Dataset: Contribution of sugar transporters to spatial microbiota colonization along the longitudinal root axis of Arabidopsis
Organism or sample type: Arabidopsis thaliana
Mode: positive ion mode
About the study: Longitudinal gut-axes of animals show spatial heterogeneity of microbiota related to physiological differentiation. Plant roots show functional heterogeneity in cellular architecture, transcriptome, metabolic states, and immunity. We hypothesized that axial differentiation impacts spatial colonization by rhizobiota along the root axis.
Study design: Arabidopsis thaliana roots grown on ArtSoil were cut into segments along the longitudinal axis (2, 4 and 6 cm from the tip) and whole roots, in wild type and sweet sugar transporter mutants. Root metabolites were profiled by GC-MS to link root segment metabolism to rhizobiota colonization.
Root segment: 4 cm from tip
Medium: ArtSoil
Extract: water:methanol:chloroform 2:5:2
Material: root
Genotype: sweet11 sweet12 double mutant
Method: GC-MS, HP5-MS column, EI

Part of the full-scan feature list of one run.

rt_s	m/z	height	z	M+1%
324	281.0	7.7e4	1	28
324	263.1	3.2e4	1	27
324	205.0	1.4e4	1	23
324	265.0	1.2e4	1	26
328	132.1	1.4e4	-	-
330	71.1	4.0e4	-	-
330	85.1	3.1e4	-	-
330	70.1	1.7e4	-	-
330	84.1	1.3e4	-	-
332	117.0	1.3e4	-	-
334	113.0	3.9e4	1	13
338	281.0	1.9e4	1	29
339	85.1	2.1e4	-	-
340	104.0	1.8e4	-	-
340	89.0	1.6e4	-	-
340	119.1	1.3e4	1	16
345	71.1	4.7e4	-	-
345	70.1	1.8e4	-	-
348	102.1	2.6e4	-	-
352	131.1	5.2e4	-	-
356	152.0	1.6e5	1	13
356	166.0	2.5e4	-	-
356	167.0	2.1e4	1	18
358	207.0	1.4e5	1	21
358	295.1	4.5e4	1	33
368	71.1	6.0e4	-	-
368	85.1	4.7e4	-	-
368	70.1	1.6e4	-	-
368	84.1	1.6e4	-	-
370	207.0	2.4e5	1	21
370	295.1	7.1e4	1	30
370	191.0	1.3e4	1	19
371	199.0	6.9e4	1	11
372	71.1	2.1e4	-	-
372	85.1	1.8e4	-	-
373	147.0	3.4e5	1	16
373	73.1	2.2e5	-	-
373	117.1	2.1e5	1	13
373	191.1	5.8e4	1	24
373	190.1	5.6e4	-	-
373	219.1	2.2e4	1	19
373	66.0	2.1e4	-	-
373	133.0	1.9e4	-	-
373	88.0	1.5e4	-	-
379	173.1	2.0e4	1	14
382	177.0	1.3e4	1	19
390	72.1	4.0e4	-	-
397	201.1	4.7e4	1	18
397	83.1	1.6e4	-	-
397	85.1	2.1e4	-	-
398	71.1	3.1e4	-	-
400	187.1	4.0e4	1	18
400	103.0	3.0e4	1	14
401	116.1	1.7e5	1	12
412	102.1	3.9e4	-	-
413	169.1	3.8e4	1	11
413	154.1	3.6e4	-	-
413	83.1	3.4e4	1	12
413	97.1	3.4e4	1	11
413	87.1	1.8e4	-	-
413	139.1	1.5e4	1	19
413	82.1	1.4e4	-	-
413	126.1	1.4e4	-	-
415	281.0	3.6e4	1	29
415	325.1	1.2e4	1	26
416	126.0	1.4e4	-	-
417	169.1	3.7e4	1	12
417	154.1	3.7e4	1	11
417	83.1	3.5e4	-	-
417	97.1	3.3e4	1	13
417	87.1	1.6e4	-	-
417	139.1	1.5e4	-	-
419	84.1	7.1e4	1	9
419	142.1	1.9e4	-	-
420	265.1	5.7e4	1	18
420	226.1	4.1e4	1	14
420	183.1	3.8e4	-	-
420	211.1	2.0e4	-	-
424	152.0	6.6e4	1	13
425	167.0	2.3e4	1	14
428	73.1	1.6e6	1	10
428	133.0	9.8e5	1	18
428	146.1	4.1e5	-	-
428	86.0	2.2e5	1	13
428	72.1	1.9e5	-	-
428	100.0	1.7e5	1	12
428	89.0	1.7e5	1	10
428	103.0	1.4e5	1	13
428	117.0	6.6e4	-	-
428	119.0	5.3e4	1	15
428	70.0	4.3e4	-	-
428	115.0	3.0e4	-	-
428	118.0	2.6e4	-	-
428	66.0	2.6e4	-	-
428	116.0	2.0e4	-	-
428	175.0	2.0e4	-	-
428	61.0	1.7e4	1	7
428	147.1	3.0e6	1	17
428	220.1	7.7e5	1	19
428	235.1	7.6e5	1	20
428	160.0	2.5e5	1	16
428	131.0	1.8e5	-	-
428	205.1	1.3e5	1	19
428	190.0	1.2e5	1	19
428	174.0	8.5e4	-	-
428	132.1	6.3e4	-	-
428	163.0	5.1e4	1	20
428	144.0	1.7e4	-	-
428	71.1	1.5e4	-	-
428	188.0	1.3e4	-	-
429	355.1	2.7e4	1	34
429	267.0	2.3e4	1	24
429	155.0	3.1e4	1	18
430	142.0	1.5e4	-	-
432	71.1	2.0e4	-	-
436	86.1	6.6e4	1	8
443	187.1	1.5e4	1	15
448	180.1	5.7e4	1	16
448	165.0	1.9e4	1	15
451	70.1	2.4e4	-	-
451	281.0	1.3e5	1	28
451	369.1	4.8e4	1	39
451	86.1	4.4e4	1	12
451	207.0	1.3e4	1	21
451	265.0	1.3e4	1	28
454	241.0	8.7e4	1	18
454	163.0	1.2e4	1	20
460	73.1	1.8e5	1	10
460	89.0	2.9e4	1	12
461	132.1	2.3e5	1	13
461	102.0	2.7e4	-	-
461	176.1	1.7e4	1	21
461	211.0	1.9e4	1	16
464	70.1	2.7e4	-	-
464	71.1	1.1e5	-	-
464	85.1	7.5e4	1	9
464	170.2	1.9e4	1	15
464	99.1	1.9e4	-	-
464	84.1	1.8e4	-	-
464	98.1	1.7e4	-	-
464	113.1	1.4e4	1	13
464	112.1	1.3e4	-	-
473	71.1	1.4e4	-	-
475	228.1	2.5e5	1	14
475	73.1	1.8e5	1	10
475	184.0	1.2e5	1	11
475	134.0	8.5e4	1	11
475	110.0	6.7e4	1	5
478	281.0	2.0e4	1	29
479	71.1	1.3e4	-	-
480	144.1	2.1e5	1	13
480	218.1	4.6e4	1	26
486	211.0	1.5e4	1	18
490	281.0	6.1e4	1	30
490	369.1	2.1e4	1	39
491	189.1	7.5e4	1	22
491	171.1	7.5e4	1	18
491	99.0	1.6e4	-	-
497	73.1	9.3e4	-	-
497	117.1	4.5e4	1	15
497	180.0	2.5e4	1	16
497	116.0	1.9e4	-	-
497	106.0	1.3e4	-	-
497	103.0	1.2e4	-	-
497	131.0	5.8e4	1	13
499	179.0	5.0e4	-	-
499	105.0	2.5e4	-	-
499	135.0	2.4e4	1	16
500	110.0	1.3e4	-	-
505	91.0	1.9e4	1	12
505	65.0	1.4e4	-	-
505	80.0	1.3e4	-	-
505	175.1	4.6e5	1	14
505	190.2	8.8e4	1	16
505	66.1	1.4e4	-	-
507	132.0	1.9e4	-	-
507	116.0	1.7e4	-	-
507	85.1	2.4e4	1	12
507	71.1	1.8e4	-	-
508	201.1	2.7e4	1	17
508	117.0	1.7e4	-	-
510	131.0	2.5e4	-	-
511	84.1	2.2e4	-	-
514	174.1	2.8e5	1	19
514	100.0	3.1e4	1	14
514	86.0	2.4e4	-	-
514	133.0	1.3e4	-	-
517	158.1	1.1e5	1	13
518	71.1	4.2e4	-	-
518	85.1	3.2e4	-	-
519	218.1	2.8e4	-	-
519	147.0	4.4e5	1	16
519	205.1	1.7e5	1	25
519	117.0	6.7e4	1	16
519	103.0	5.7e4	-	-
519	177.0	4.7e4	-	-
519	162.9	2.3e4	1	21
519	197.0	1.6e4	1	15
519	87.0	1.5e4	-	-
519	61.0	1.4e4	1	8
519	116.0	1.2e4	-	-
520	299.1	8.4e6	-	-
520	300.1	3.1e6	-	-
520	314.1	2.4e6	1	26
520	301.1	1.8e6	1	17
520	73.1	1.5e6	1	9
520	283.0	7.2e5	1	24
520	207.0	5.9e5	1	21
520	133.0	4.2e5	1	18
520	193.0	4.0e5	1	18
520	191.0	3.3e5	1	21
520	211.0	2.9e5	1	15
520	225.0	2.8e5	1	18
520	135.0	1.5e5	1	13
520	131.0	1.2e5	-	-
520	189.0	1.0e5	1	23
520	227.0	8.7e4	1	16
520	151.0	8.7e4	1	11
520	269.0	8.5e4	1	22
520	221.1	7.8e4	1	23
520	115.0	5.9e4	-	-
520	181.0	5.7e4	1	14
520	119.0	5.7e4	-	-
520	179.0	4.4e4	-	-
520	253.0	3.9e4	1	24
520	121.0	3.9e4	1	12
520	165.0	3.8e4	1	18
520	267.0	3.8e4	1	27
520	255.0	3.1e4	1	21
520	105.0	2.8e4	-	-
520	132.1	2.4e4	-	-
520	167.0	1.9e4	1	14
520	178.0	1.4e4	-	-
528	183.0	1.4e4	-	-
530	180.0	1.5e4	1	13
532	117.1	1.4e4	-	-
532	158.1	7.4e4	1	16
532	218.1	1.7e4	-	-
534	102.1	2.2e4	-	-
535	142.1	2.8e4	1	16
541	174.1	6.7e4	1	21
542	248.1	1.4e4	-	-
542	148.1	3.8e4	-	-
542	247.1	2.7e4	-	-
542	149.1	2.0e4	1	10
546	341.0	4.4e4	1	36
546	429.1	2.2e4	-	-
548	71.1	1.9e4	-	-
548	85.1	1.4e4	-	-
560	184.0	1.8e4	1	14
571	215.1	3.3e4	1	17
571	72.1	4.5e4	-	-
571	131.1	2.2e4	-	-
571	95.1	1.6e4	-	-
571	145.1	3.5e5	1	10
571	115.1	3.5e5	1	9
571	97.1	3.2e5	1	9
571	127.1	2.0e5	-	-
571	129.1	1.4e5	-	-
571	69.1	1.0e5	-	-
571	111.1	7.4e4	1	11
571	128.1	7.1e4	-	-
571	109.1	6.6e4	-	-
571	71.1	4.3e4	-	-
571	83.1	3.0e4	-	-
571	87.1	2.7e4	1	9
571	201.1	2.4e4	1	15
571	85.1	2.3e4	-	-
571	114.1	2.3e4	-	-
571	113.1	2.3e4	-	-
571	84.1	2.0e4	-	-
571	96.1	1.5e4	-	-
571	110.1	1.5e4	-	-
571	70.1	1.5e4	-	-
576	204.1	4.7e5	1	20
576	218.1	2.8e5	1	19
576	73.1	1.7e5	1	10
576	100.0	5.2e4	-	-
576	188.1	4.6e4	-	-
576	189.0	1.8e4	-	-
576	116.0	1.8e4	-	-
576	133.0	1.7e4	-	-
576	216.1	1.5e4	-	-
576	278.1	3.2e4	1	28
576	306.1	2.3e4	1	26
579	156.1	3.2e4	1	14
583	141.1	1.6e4	1	17
589	117.1	1.7e4	1	17
590	201.1	2.4e4	1	17
594	218.1	1.8e5	-	-
594	219.1	1.8e5	1	24
594	73.1	1.5e5	1	9
594	117.1	9.4e4	1	12
594	292.1	4.4e4	-	-
594	101.1	4.3e4	-	-
594	129.0	2.1e4	-	-
594	100.1	2.0e4	-	-
594	293.1	1.6e4	-	-
594	203.1	1.6e4	-	-
594	131.0	1.6e4	-	-
594	202.1	1.4e4	-	-
594	320.1	1.3e4	1	29
594	291.1	7.4e4	-	-
594	128.1	2.4e4	-	-
595	71.1	7.1e4	-	-
595	85.1	5.4e4	1	12
595	99.1	1.7e4	-	-
595	70.1	1.4e4	-	-
600	221.1	2.8e4	1	21
602	145.1	1.2e4	-	-
602	201.1	2.7e4	1	19
613	73.1	5.0e4	1	12
613	160.1	4.7e4	1	12
613	130.0	2.1e4	-	-
613	117.0	1.5e4	-	-
613	116.1	1.3e4	-	-
624	218.1	1.3e4	1	20
628	243.1	2.5e4	1	22
647	155.1	2.3e4	1	17
654	281.0	3.1e4	1	31
655	147.0	2.2e5	1	16
655	73.1	1.6e5	1	10
655	101.0	1.3e4	1	13
656	233.1	7.7e4	1	21
656	245.1	4.1e4	1	21
656	189.1	3.3e4	-	-
656	190.1	2.6e4	-	-
656	133.0	2.5e4	-	-
656	191.1	2.1e4	1	23
656	175.0	1.9e4	1	19
656	335.1	1.7e4	1	31
656	307.1	1.4e4	1	27
656	265.1	1.3e4	1	23
656	217.0	1.3e4	1	22
656	131.0	1.2e4	-	-
661	174.1	1.6e4	1	21
662	73.1	4.8e4	-	-
662	117.0	3.0e4	1	15
662	116.1	1.8e4	-	-
667	159.1	1.4e5	1	16
667	73.1	8.9e4	1	11
667	83.1	8.4e4	1	9
667	155.1	8.1e4	1	12
667	97.1	7.2e4	1	9
667	75.0	6.0e4	-	-
667	216.1	5.5e4	1	24
667	215.1	4.7e4	-	-
667	245.1	4.7e4	1	22
667	143.0	4.4e4	1	17
667	69.1	3.5e4	-	-
667	125.1	1.9e4	-	-
667	127.0	1.9e4	1	17
667	111.1	1.8e4	1	12
667	117.0	3.1e4	1	11
667	139.1	2.8e4	1	12
667	231.1	2.1e4	1	22
667	213.1	2.0e4	-	-
667	229.1	1.4e4	1	18
667	129.0	1.3e4	-	-
674	176.1	3.0e4	1	15
674	217.1	1.9e4	-	-
675	232.1	5.2e5	1	20
675	218.1	9.2e4	1	20
675	100.1	7.2e4	1	12
675	202.0	4.0e4	1	19
675	188.1	3.8e4	-	-
675	117.0	2.1e4	1	15
675	133.0	1.7e4	-	-
675	216.1	1.5e4	-	-
675	306.1	1.4e4	1	30
675	73.1	2.3e5	1	11
675	149.0	1.8e4	1	12
676	156.1	6.7e5	1	14
676	258.1	7.6e4	1	20
676	230.1	5.8e4	1	25
677	84.0	3.3e4	-	-
680	73.1	7.0e4	-	-
680	86.0	1.8e4	-	-
680	100.0	1.2e4	-	-
680	174.1	2.8e5	1	19
680	304.1	9.0e4	1	29
680	216.1	1.5e4	1	25
680	246.1	1.4e4	1	29
680	143.0	1.3e4	-	-
683	155.1	4.1e4	-	-
683	97.1	4.0e4	1	10
683	117.0	2.8e4	1	13
683	229.1	2.2e4	1	21
683	245.1	2.0e4	1	24
683	83.1	1.6e4	-	-
683	111.1	1.3e4	1	13
683	173.1	5.4e4	1	19
683	159.1	1.9e4	1	15
683	231.1	1.7e4	1	18
683	157.0	1.6e4	1	18
683	213.1	1.6e4	1	17
684	314.1	1.4e4	-	-
688	263.2	2.0e5	1	22
688	278.2	3.3e4	1	26
691	239.0	1.7e4	1	22
